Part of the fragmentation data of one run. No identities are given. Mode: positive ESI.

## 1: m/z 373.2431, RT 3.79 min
[
132.102 [31]
143.118 [51]
157.133 [100]
166.089 [13]
171.113 [21]
185.128 [40]
189.124 [30]
205.094 [15]
246.124 [14]
312.189 [16]
]

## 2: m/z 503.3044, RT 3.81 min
[
133.085 [100]
136.076 [24]
155.083 [23]
173.128 [34]
177.112 [46]
201.122 [37]
211.145 [23]
229.119 [25]
290.166 [23]
472.241 [26]
]

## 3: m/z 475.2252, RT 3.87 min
[
120.084 [13]
129.106 [13]
136.077 [26]
159.094 [12]
173.094 [9]
182.119 [9]
187.143 [10]
244.132 [9]
283.141 [10]
475.224 [100]
]

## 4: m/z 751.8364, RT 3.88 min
[
120.082 [11]
167.085 [19]
215.138 [100]
295.129 [26]
314.170 [13]
318.125 [11]
337.195 [12]
365.189 [15]
523.280 [17]
638.303 [16]
]

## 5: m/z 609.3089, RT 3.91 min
[
120.081 [1]
129.101 [1]
201.123 [1]
276.168 [1]
283.107 [1]
289.160 [1]
306.995 [1]
395.154 [1]
606.333 [1]
609.309 [100]
]

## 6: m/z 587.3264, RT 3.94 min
[
99.046 [32]
111.042 [40]
131.067 [23]
133.086 [100]
155.072 [56]
177.111 [44]
199.096 [24]
215.139 [32]
505.224 [23]
585.287 [71]
]

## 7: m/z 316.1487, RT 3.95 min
[
120.080 [26]
132.081 [70]
136.077 [19]
141.106 [22]
142.065 [37]
144.080 [65]
159.092 [100]
160.093 [28]
170.060 [59]
209.088 [24]
]

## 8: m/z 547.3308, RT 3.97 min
[
129.101 [16]
133.086 [100]
134.090 [15]
136.076 [23]
157.049 [16]
159.096 [16]
177.110 [48]
178.115 [16]
231.112 [14]
265.158 [14]
]

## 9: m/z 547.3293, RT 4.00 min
[
120.080 [15]
129.098 [14]
133.086 [40]
136.073 [55]
157.047 [20]
175.096 [13]
177.109 [26]
180.102 [14]
213.148 [13]
215.137 [100]
]

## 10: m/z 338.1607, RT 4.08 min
[
120.079 [100]
136.078 [53]
143.117 [28]
152.068 [38]
166.086 [30]
179.054 [33]
196.095 [30]
207.057 [27]
233.069 [36]
335.652 [32]
]

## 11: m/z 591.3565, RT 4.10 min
[
120.079 [36]
129.102 [22]
131.073 [28]
133.085 [100]
175.096 [16]
177.110 [69]
215.137 [20]
249.119 [20]
279.132 [21]
287.054 [39]
]

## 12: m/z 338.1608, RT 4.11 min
[
120.082 [93]
143.115 [57]
168.103 [78]
175.071 [72]
180.172 [85]
182.089 [62]
190.046 [81]
211.113 [57]
251.077 [100]
335.651 [58]
]

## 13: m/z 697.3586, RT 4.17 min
[
155.070 [1]
697.359 [100]
]

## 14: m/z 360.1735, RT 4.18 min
[
120.080 [33]
129.102 [21]
199.183 [32]
262.134 [19]
303.138 [26]
305.151 [20]
349.175 [20]
357.160 [23]
357.672 [33]
360.172 [100]
]

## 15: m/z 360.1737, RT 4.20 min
[
120.083 [45]
129.102 [100]
130.069 [50]
199.176 [76]
209.091 [81]
217.102 [47]
245.185 [72]
303.139 [49]
358.163 [49]
360.174 [69]
]

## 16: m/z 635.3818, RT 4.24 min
[
120.080 [22]
131.071 [25]
133.085 [100]
134.090 [21]
155.080 [21]
177.111 [56]
185.162 [19]
186.085 [22]
346.170 [24]
415.199 [20]
]

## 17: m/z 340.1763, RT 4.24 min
[
120.082 [68]
122.060 [98]
133.088 [70]
161.067 [100]
164.069 [73]
185.072 [82]
194.151 [94]
202.999 [79]
229.102 [79]
313.204 [100]
]

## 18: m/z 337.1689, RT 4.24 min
[
120.082 [35]
136.075 [52]
163.028 [31]
164.070 [100]
196.092 [31]
207.054 [39]
233.069 [37]
277.097 [49]
315.156 [36]
337.167 [83]
]

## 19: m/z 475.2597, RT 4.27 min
[
120.081 [15]
130.084 [10]
136.075 [10]
229.154 [18]
230.155 [11]
368.256 [16]
369.263 [11]
395.267 [10]
457.242 [14]
475.258 [100]
]

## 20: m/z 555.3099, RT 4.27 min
[
120.081 [30]
155.081 [25]
167.072 [18]
199.177 [24]
217.120 [24]
229.152 [100]
230.150 [22]
243.166 [24]
330.202 [19]
415.218 [18]
]

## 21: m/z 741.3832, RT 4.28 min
[
115.049 [1]
133.087 [1]
239.143 [1]
263.135 [1]
309.182 [1]
349.175 [1]
398.117 [1]
591.164 [1]
721.388 [1]
741.384 [100]
]

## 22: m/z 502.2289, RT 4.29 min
[
120.081 [14]
136.074 [13]
157.128 [12]
159.058 [14]
167.079 [14]
205.093 [11]
229.152 [100]
256.071 [18]
309.143 [21]
328.133 [13]
]

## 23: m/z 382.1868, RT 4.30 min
[
120.082 [26]
133.084 [13]
199.099 [12]
233.070 [15]
303.131 [13]
347.164 [19]
349.177 [14]
379.677 [19]
380.183 [14]
382.188 [100]
]

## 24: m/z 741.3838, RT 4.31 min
[
133.087 [1]
196.098 [1]
263.104 [1]
372.225 [1]
721.411 [1]
741.385 [100]
]

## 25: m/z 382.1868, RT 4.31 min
[
120.082 [48]
183.078 [15]
237.063 [20]
261.131 [18]
305.150 [23]
347.163 [35]
349.177 [16]
375.188 [27]
379.677 [18]
382.186 [100]
]

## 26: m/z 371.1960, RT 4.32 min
[
99.044 [43]
120.079 [84]
177.102 [36]
188.068 [49]
199.084 [38]
200.075 [36]
261.128 [57]
287.144 [38]
305.156 [52]
347.159 [100]
]

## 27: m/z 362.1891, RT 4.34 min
[
111.042 [30]
133.084 [29]
163.082 [20]
174.071 [19]
200.106 [21]
218.079 [26]
297.111 [20]
303.106 [21]
359.681 [36]
362.191 [100]
]

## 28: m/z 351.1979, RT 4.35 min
[
120.078 [20]
132.082 [16]
133.084 [27]
144.078 [26]
164.069 [21]
177.107 [24]
196.095 [100]
211.050 [15]
237.155 [15]
259.107 [16]
]

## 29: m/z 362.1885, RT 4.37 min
[
109.061 [36]
120.080 [40]
129.103 [50]
133.084 [38]
151.083 [43]
227.105 [51]
269.109 [41]
273.119 [41]
359.677 [39]
362.185 [100]
]

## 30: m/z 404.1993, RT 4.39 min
[
99.046 [8]
136.077 [7]
189.043 [6]
233.081 [6]
284.131 [10]
391.192 [9]
393.209 [7]
401.697 [7]
402.191 [8]
404.198 [100]
]

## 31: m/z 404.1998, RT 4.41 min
[
99.047 [8]
177.106 [9]
233.069 [9]
277.092 [7]
347.165 [7]
349.180 [7]
393.210 [9]
401.692 [8]
402.195 [11]
404.199 [100]
]

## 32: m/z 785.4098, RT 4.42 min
[
133.087 [1]
136.074 [1]
177.107 [2]
188.077 [1]
244.122 [1]
284.204 [1]
309.112 [1]
440.239 [1]
783.370 [1]
785.410 [100]
]

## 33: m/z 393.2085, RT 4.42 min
[
99.044 [83]
111.043 [69]
303.141 [90]
305.153 [83]
331.167 [76]
347.167 [91]
349.176 [100]
351.169 [77]
375.197 [80]
391.192 [92]
]

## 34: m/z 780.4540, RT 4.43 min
[
111.045 [32]
133.085 [100]
155.069 [64]
177.111 [50]
199.097 [24]
217.110 [23]
243.125 [21]
763.422 [50]
764.434 [27]
780.443 [24]
]

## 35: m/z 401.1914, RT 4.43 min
[
133.086 [20]
233.068 [27]
277.089 [18]
305.157 [22]
349.181 [23]
375.191 [20]
379.184 [20]
391.186 [31]
393.207 [21]
401.190 [100]
]

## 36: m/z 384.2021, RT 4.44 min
[
147.042 [17]
148.074 [17]
164.072 [21]
176.068 [22]
177.111 [18]
180.100 [14]
208.096 [16]
240.120 [29]
382.199 [14]
384.201 [100]
]

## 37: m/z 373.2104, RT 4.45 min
[
120.079 [26]
133.084 [100]
137.060 [26]
144.076 [42]
151.091 [26]
157.137 [42]
177.108 [25]
257.144 [27]
272.160 [26]
296.125 [25]
]

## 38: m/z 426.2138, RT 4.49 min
[
180.101 [5]
210.112 [22]
303.140 [5]
347.161 [5]
375.196 [6]
391.189 [5]
393.206 [4]
423.209 [8]
423.706 [8]
426.212 [100]
]

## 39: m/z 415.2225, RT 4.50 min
[
133.086 [50]
144.076 [33]
288.120 [43]
303.137 [33]
305.156 [38]
347.166 [54]
349.182 [41]
375.198 [50]
391.193 [100]
393.206 [53]
]

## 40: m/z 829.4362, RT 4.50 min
[
133.086 [1]
134.093 [1]
173.085 [1]
177.111 [2]
219.121 [1]
291.169 [1]
328.204 [1]
808.455 [1]
825.475 [1]
829.436 [100]
]

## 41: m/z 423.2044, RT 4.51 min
[
133.086 [22]
210.111 [39]
233.069 [24]
277.093 [25]
303.143 [22]
305.155 [32]
331.173 [19]
349.182 [21]
391.193 [29]
423.204 [100]
]

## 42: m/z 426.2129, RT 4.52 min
[
210.111 [23]
305.157 [6]
347.168 [7]
349.176 [6]
375.189 [6]
391.189 [7]
423.202 [7]
423.710 [11]
424.211 [6]
426.213 [100]
]

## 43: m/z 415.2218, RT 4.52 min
[
99.044 [100]
111.041 [46]
120.083 [51]
133.085 [55]
288.122 [54]
305.154 [56]
347.167 [100]
349.186 [69]
375.204 [56]
393.207 [81]
]

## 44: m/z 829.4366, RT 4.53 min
[
133.082 [1]
136.074 [2]
217.113 [3]
219.113 [2]
228.129 [2]
429.238 [1]
455.172 [2]
671.340 [1]
827.242 [2]
829.437 [100]
]

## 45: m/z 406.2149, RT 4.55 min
[
120.080 [11]
133.085 [15]
136.074 [19]
144.076 [12]
150.090 [9]
171.112 [9]
215.139 [8]
263.084 [9]
404.202 [16]
406.217 [100]
]

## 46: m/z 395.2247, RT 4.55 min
[
126.090 [5]
133.086 [10]
180.102 [5]
198.087 [4]
212.103 [7]
213.108 [5]
272.126 [100]
273.129 [14]
351.169 [8]
393.211 [4]
]

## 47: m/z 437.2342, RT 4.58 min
[
133.085 [99]
173.080 [49]
305.155 [51]
347.163 [72]
349.181 [64]
375.192 [78]
391.191 [100]
393.207 [89]
435.215 [89]
437.230 [82]
]

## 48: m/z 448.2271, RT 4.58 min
[
180.102 [6]
233.065 [3]
305.154 [6]
349.182 [5]
435.217 [5]
437.235 [4]
445.217 [6]
445.716 [5]
446.214 [3]
448.224 [100]
]

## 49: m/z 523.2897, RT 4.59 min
[
111.044 [43]
133.085 [100]
137.058 [42]
201.118 [44]
210.109 [43]
243.118 [51]
305.159 [40]
520.267 [49]
520.764 [39]
521.291 [60]
]

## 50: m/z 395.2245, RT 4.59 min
[
118.064 [9]
120.079 [13]
126.093 [13]
143.113 [12]
168.094 [9]
180.100 [24]
190.085 [9]
272.126 [100]
273.123 [10]
393.206 [10]
]

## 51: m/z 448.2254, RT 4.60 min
[
99.044 [4]
331.175 [4]
349.179 [6]
375.192 [4]
419.223 [4]
435.214 [6]
445.216 [5]
445.714 [6]
446.218 [6]
448.225 [100]
]

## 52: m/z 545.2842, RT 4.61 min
[
217.102 [6]
229.152 [12]
243.124 [6]
261.127 [9]
349.182 [7]
393.204 [8]
542.268 [33]
542.776 [26]
543.279 [7]
545.283 [100]
]

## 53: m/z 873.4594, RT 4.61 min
[
135.091 [4]
242.148 [2]
335.142 [2]
355.103 [2]
377.214 [3]
423.158 [2]
547.230 [2]
656.272 [2]
683.652 [2]
873.458 [100]
]

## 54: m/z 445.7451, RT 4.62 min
[
133.086 [67]
166.087 [43]
180.101 [100]
205.089 [35]
305.154 [62]
331.173 [36]
391.189 [39]
393.204 [39]
435.218 [48]
437.234 [47]
]

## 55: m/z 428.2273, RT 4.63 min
[
99.045 [11]
133.086 [14]
144.076 [10]
145.016 [7]
177.109 [8]
180.101 [10]
425.716 [11]
426.214 [11]
426.712 [7]
428.227 [100]
]

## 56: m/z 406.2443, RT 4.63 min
[
102.066 [34]
107.051 [21]
133.086 [100]
137.061 [23]
150.084 [21]
177.108 [25]
186.128 [19]
261.153 [22]
269.115 [20]
377.106 [20]
]

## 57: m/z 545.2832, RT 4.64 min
[
111.044 [16]
133.086 [14]
155.069 [13]
159.089 [14]
177.113 [12]
199.096 [12]
305.156 [13]
542.274 [26]
542.773 [23]
545.280 [100]
]

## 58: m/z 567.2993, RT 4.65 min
[
133.086 [12]
217.099 [5]
305.155 [7]
349.187 [6]
393.207 [7]
564.285 [16]
564.790 [29]
565.285 [7]
565.787 [5]
567.295 [100]
]

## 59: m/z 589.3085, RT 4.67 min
[
120.079 [8]
133.085 [13]
136.075 [15]
393.207 [10]
437.232 [7]
481.272 [7]
525.284 [10]
586.294 [9]
586.801 [17]
589.307 [100]
]

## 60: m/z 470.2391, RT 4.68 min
[
99.044 [4]
133.084 [4]
349.182 [3]
375.194 [3]
391.188 [3]
435.212 [5]
445.217 [3]
467.228 [6]
467.728 [5]
470.239 [100]
]

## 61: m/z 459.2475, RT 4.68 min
[
99.044 [38]
133.085 [100]
144.073 [36]
305.155 [37]
347.163 [50]
349.183 [50]
391.188 [42]
393.204 [66]
435.216 [63]
437.231 [49]
]

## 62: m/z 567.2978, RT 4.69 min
[
133.084 [8]
217.103 [8]
261.130 [7]
305.154 [6]
349.183 [7]
393.205 [6]
564.287 [13]
564.788 [20]
565.287 [11]
567.296 [100]
]

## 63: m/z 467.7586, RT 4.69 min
[
133.086 [100]
150.056 [37]
177.110 [49]
261.135 [51]
303.083 [47]
375.196 [52]
391.194 [44]
393.210 [45]
435.219 [61]
463.244 [50]
]

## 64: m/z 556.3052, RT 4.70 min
[
120.080 [65]
133.087 [81]
136.074 [53]
187.105 [42]
217.103 [63]
261.127 [70]
305.154 [49]
349.188 [100]
393.206 [68]
437.229 [45]
]

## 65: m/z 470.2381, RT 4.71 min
[
110.073 [6]
129.104 [7]
282.116 [7]
346.158 [7]
375.198 [8]
435.216 [12]
437.234 [6]
467.224 [8]
467.733 [9]
470.238 [100]
]

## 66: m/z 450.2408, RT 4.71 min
[
111.044 [6]
120.082 [17]
133.085 [8]
166.088 [6]
219.147 [7]
290.128 [6]
447.729 [13]
448.226 [12]
448.719 [7]
450.240 [100]
]

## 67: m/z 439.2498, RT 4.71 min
[
120.082 [20]
132.102 [21]
133.086 [100]
134.092 [24]
166.091 [21]
177.113 [44]
180.100 [22]
317.144 [19]
349.174 [25]
435.219 [23]
]

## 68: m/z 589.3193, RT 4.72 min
[
133.086 [38]
137.059 [22]
177.110 [26]
217.104 [36]
243.120 [20]
305.153 [29]
586.299 [86]
586.801 [100]
587.301 [53]
587.804 [28]
]

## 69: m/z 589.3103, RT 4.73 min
[
133.086 [8]
261.129 [4]
305.154 [4]
393.204 [4]
437.234 [5]
586.297 [17]
586.799 [16]
587.298 [9]
587.805 [4]
589.307 [100]
]

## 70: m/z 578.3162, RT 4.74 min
[
111.045 [64]
133.085 [83]
217.103 [73]
243.120 [50]
261.129 [77]
305.153 [76]
349.178 [88]
393.206 [78]
437.228 [100]
481.256 [47]
]

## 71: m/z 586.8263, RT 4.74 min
[
133.085 [100]
155.069 [56]
177.110 [63]
217.103 [57]
261.127 [53]
305.152 [48]
349.178 [56]
393.204 [63]
437.233 [63]
481.255 [71]
]

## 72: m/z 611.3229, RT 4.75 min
[
133.086 [24]
177.110 [12]
301.070 [9]
305.152 [8]
349.179 [15]
437.231 [11]
608.310 [14]
608.810 [15]
609.311 [14]
611.320 [100]
]

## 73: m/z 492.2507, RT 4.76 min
[
173.126 [4]
187.107 [4]
391.191 [4]
393.205 [4]
435.220 [5]
479.241 [6]
481.256 [5]
489.240 [8]
489.744 [7]
492.250 [100]
]

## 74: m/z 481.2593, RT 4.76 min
[
99.044 [55]
111.044 [66]
133.086 [77]
155.068 [60]
393.205 [73]
419.217 [63]
435.218 [100]
437.233 [87]
479.236 [79]
481.261 [87]
]

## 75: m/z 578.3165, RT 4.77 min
[
133.085 [59]
136.077 [44]
177.110 [38]
217.103 [59]
243.120 [44]
261.126 [60]
349.183 [56]
393.208 [100]
437.235 [67]
481.257 [56]
]

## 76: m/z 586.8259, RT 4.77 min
[
133.085 [100]
155.070 [28]
177.111 [72]
199.094 [36]
239.145 [26]
349.180 [43]
393.206 [28]
437.232 [36]
481.261 [29]
525.283 [26]
]

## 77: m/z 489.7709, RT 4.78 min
[
99.047 [78]
133.085 [89]
136.076 [100]
229.153 [88]
233.069 [80]
263.138 [82]
303.163 [75]
463.245 [75]
479.233 [84]
481.256 [80]
]

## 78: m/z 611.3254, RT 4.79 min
[
133.085 [10]
177.110 [5]
261.128 [6]
345.179 [4]
393.208 [5]
437.232 [4]
608.312 [15]
608.813 [24]
609.315 [9]
611.322 [100]
]

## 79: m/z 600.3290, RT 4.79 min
[
133.085 [100]
177.110 [34]
217.104 [44]
261.128 [50]
305.154 [49]
349.179 [59]
393.206 [80]
437.230 [87]
481.258 [49]
525.283 [38]
]

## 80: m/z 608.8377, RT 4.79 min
[
133.085 [100]
217.103 [46]
261.127 [70]
305.156 [81]
343.160 [45]
345.176 [57]
349.181 [72]
393.205 [61]
437.232 [85]
481.260 [58]
]

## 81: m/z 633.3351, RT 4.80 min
[
133.085 [14]
177.111 [9]
287.149 [5]
393.203 [8]
437.232 [11]
481.257 [8]
630.321 [18]
630.827 [15]
631.327 [13]
633.334 [100]
]

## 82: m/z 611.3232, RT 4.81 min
[
133.085 [8]
261.127 [5]
305.153 [7]
393.206 [5]
437.232 [5]
608.314 [11]
608.813 [17]
609.313 [12]
609.817 [5]
611.321 [100]
]

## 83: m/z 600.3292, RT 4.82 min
[
133.085 [65]
177.111 [45]
217.104 [43]
261.128 [72]
305.151 [60]
349.182 [69]
393.204 [100]
437.234 [79]
481.258 [59]
525.280 [33]
]

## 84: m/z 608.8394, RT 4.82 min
[
133.086 [100]
177.110 [54]
217.103 [25]
261.129 [32]
305.156 [70]
349.180 [39]
393.205 [74]
437.233 [66]
481.259 [49]
525.287 [40]
]

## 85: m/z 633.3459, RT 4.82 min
[
133.086 [99]
137.058 [25]
155.069 [26]
177.111 [59]
199.092 [33]
331.172 [26]
393.207 [35]
630.324 [100]
630.827 [92]
631.325 [70]
]

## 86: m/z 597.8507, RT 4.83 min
[
133.085 [83]
177.111 [74]
217.104 [55]
261.129 [72]
305.155 [57]
349.182 [78]
393.206 [89]
437.232 [100]
481.258 [87]
525.283 [49]
]

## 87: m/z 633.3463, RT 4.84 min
[
133.086 [58]
177.112 [35]
261.131 [23]
305.154 [23]
393.205 [24]
437.235 [21]
481.259 [21]
630.328 [100]
630.831 [98]
631.334 [55]
]

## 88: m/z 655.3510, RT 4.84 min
[
133.085 [11]
177.112 [4]
243.120 [5]
305.155 [6]
393.209 [6]
437.231 [8]
652.342 [14]
652.842 [15]
653.343 [10]
655.350 [100]
]

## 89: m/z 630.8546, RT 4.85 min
[
133.086 [100]
177.112 [33]
217.104 [34]
243.120 [22]
261.129 [34]
305.156 [43]
349.182 [28]
393.208 [27]
437.234 [30]
481.258 [28]
]

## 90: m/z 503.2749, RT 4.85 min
[
133.086 [90]
166.085 [54]
177.111 [58]
180.096 [52]
201.122 [43]
287.148 [42]
349.183 [100]
437.237 [62]
479.245 [53]
481.257 [60]
]

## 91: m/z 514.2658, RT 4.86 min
[
120.084 [6]
144.077 [9]
168.101 [6]
229.154 [7]
349.181 [7]
391.194 [6]
393.202 [5]
479.248 [7]
481.258 [7]
514.265 [100]
]

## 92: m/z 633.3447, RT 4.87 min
[
133.087 [8]
155.071 [4]
177.112 [5]
393.211 [4]
437.236 [4]
630.332 [16]
630.833 [16]
631.335 [9]
631.833 [4]
633.341 [100]
]

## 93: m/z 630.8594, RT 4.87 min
[
133.087 [99]
177.113 [65]
217.106 [49]
261.131 [57]
305.158 [51]
349.183 [67]
393.211 [77]
437.236 [100]
481.265 [75]
525.291 [48]
]

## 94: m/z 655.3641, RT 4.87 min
[
133.087 [100]
134.090 [17]
155.072 [19]
177.112 [38]
393.210 [24]
437.236 [24]
481.266 [20]
652.347 [43]
652.848 [46]
653.344 [43]
]

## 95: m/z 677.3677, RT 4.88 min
[
133.086 [7]
305.156 [6]
349.184 [9]
393.210 [7]
437.236 [7]
481.262 [5]
674.358 [14]
674.863 [16]
675.362 [12]
677.367 [100]
]

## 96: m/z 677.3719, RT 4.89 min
[
133.088 [10]
177.112 [6]
393.214 [6]
437.243 [7]
481.268 [7]
525.294 [5]
674.362 [12]
674.864 [12]
675.369 [8]
677.372 [100]
]

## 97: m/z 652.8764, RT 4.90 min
[
133.087 [100]
155.072 [23]
177.114 [55]
243.126 [22]
261.132 [29]
305.159 [45]
331.182 [29]
349.186 [30]
393.211 [36]
437.240 [35]
]

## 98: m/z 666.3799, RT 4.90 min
[
133.087 [100]
177.114 [35]
261.134 [45]
305.159 [60]
349.185 [53]
393.213 [59]
437.240 [73]
481.262 [93]
525.294 [42]
641.323 [32]
]

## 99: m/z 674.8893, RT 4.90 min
[
133.087 [100]
177.113 [52]
261.132 [26]
305.160 [24]
349.184 [28]
375.204 [21]
393.212 [33]
437.238 [58]
481.265 [44]
525.294 [29]
]

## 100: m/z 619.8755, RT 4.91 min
[
133.087 [100]
177.113 [67]
217.107 [43]
261.135 [49]
305.156 [63]
349.187 [92]
393.212 [88]
437.240 [82]
481.261 [61]
525.290 [67]
]

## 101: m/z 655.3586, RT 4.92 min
[
133.086 [11]
177.113 [4]
305.157 [4]
349.184 [4]
393.210 [4]
437.235 [5]
652.346 [16]
652.847 [13]
653.348 [10]
655.355 [100]
]

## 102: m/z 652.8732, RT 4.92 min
[
133.086 [100]
177.112 [36]
199.095 [28]
261.130 [40]
305.157 [46]
349.184 [39]
393.211 [43]
437.236 [35]
481.263 [54]
525.288 [29]
]

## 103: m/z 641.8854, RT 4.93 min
[
133.087 [100]
177.114 [30]
261.131 [36]
287.148 [25]
305.158 [40]
349.185 [43]
393.213 [53]
437.238 [37]
481.261 [53]
525.290 [29]
]

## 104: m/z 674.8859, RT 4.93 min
[
133.086 [100]
137.061 [17]
155.071 [18]
177.114 [51]
287.150 [17]
305.159 [20]
331.175 [17]
349.184 [23]
393.215 [24]
437.236 [39]
]

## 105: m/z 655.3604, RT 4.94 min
[
133.087 [16]
155.070 [4]
177.112 [8]
393.208 [4]
437.235 [6]
481.259 [6]
652.344 [17]
652.844 [12]
653.341 [9]
655.352 [100]
]

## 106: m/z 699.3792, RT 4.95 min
[
133.086 [10]
305.157 [6]
393.209 [7]
437.235 [6]
481.261 [6]
525.288 [6]
696.368 [19]
696.871 [12]
697.370 [10]
699.379 [100]
]

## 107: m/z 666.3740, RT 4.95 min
[
133.086 [100]
155.070 [29]
177.112 [33]
217.105 [28]
261.130 [28]
305.157 [49]
349.183 [41]
393.209 [46]
437.234 [48]
481.261 [40]
]

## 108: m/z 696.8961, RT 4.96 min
[
133.087 [100]
177.111 [77]
261.131 [31]
305.158 [39]
349.182 [28]
393.208 [45]
437.234 [69]
481.261 [63]
525.285 [48]
569.315 [28]
]

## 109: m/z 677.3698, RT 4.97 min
[
133.086 [10]
177.112 [4]
349.182 [4]
393.209 [4]
437.237 [4]
481.261 [4]
674.358 [13]
674.859 [11]
675.359 [9]
677.366 [100]
]

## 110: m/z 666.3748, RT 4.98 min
[
133.086 [100]
177.112 [49]
217.105 [35]
261.128 [46]
305.156 [72]
349.182 [64]
393.210 [47]
437.235 [59]
481.260 [72]
525.287 [46]
]

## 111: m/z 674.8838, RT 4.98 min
[
133.086 [100]
177.112 [53]
261.131 [29]
287.147 [21]
305.156 [31]
349.181 [37]
393.210 [32]
437.236 [48]
481.260 [45]
525.291 [22]
]

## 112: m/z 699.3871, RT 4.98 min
[
133.087 [36]
137.060 [6]
155.071 [6]
177.112 [18]
331.175 [6]
437.235 [6]
696.368 [19]
696.870 [13]
697.372 [11]
699.378 [100]
]

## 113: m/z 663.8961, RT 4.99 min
[
133.086 [100]
177.113 [36]
217.105 [21]
261.132 [26]
305.156 [27]
349.183 [40]
393.211 [50]
437.235 [63]
481.262 [61]
525.287 [39]
]

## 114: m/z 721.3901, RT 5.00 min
[
133.086 [14]
177.111 [6]
305.155 [6]
437.234 [6]
481.259 [7]
525.287 [6]
718.382 [16]
718.881 [13]
719.383 [6]
721.389 [100]
]

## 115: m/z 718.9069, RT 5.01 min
[
133.086 [100]
177.110 [62]
261.128 [24]
305.157 [31]
349.182 [44]
393.207 [40]
437.233 [44]
481.259 [39]
525.284 [66]
569.314 [24]
]

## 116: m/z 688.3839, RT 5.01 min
[
133.086 [100]
177.110 [64]
261.130 [41]
287.144 [30]
305.156 [56]
349.182 [60]
393.208 [60]
437.233 [46]
481.260 [47]
525.285 [34]
]

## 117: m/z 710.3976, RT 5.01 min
[
133.086 [100]
177.111 [59]
305.154 [44]
349.183 [46]
393.206 [57]
437.233 [63]
481.258 [66]
525.288 [65]
526.290 [34]
569.313 [53]
]

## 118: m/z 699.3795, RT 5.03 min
[
133.086 [10]
177.111 [5]
305.154 [3]
393.207 [4]
437.233 [4]
481.258 [5]
696.365 [15]
696.868 [12]
697.370 [7]
699.375 [100]
]

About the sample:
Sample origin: Homo sapiens
Instrument: maXis
Study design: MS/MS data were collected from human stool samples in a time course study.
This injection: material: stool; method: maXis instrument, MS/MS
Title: Human Stool Study from Human Stool
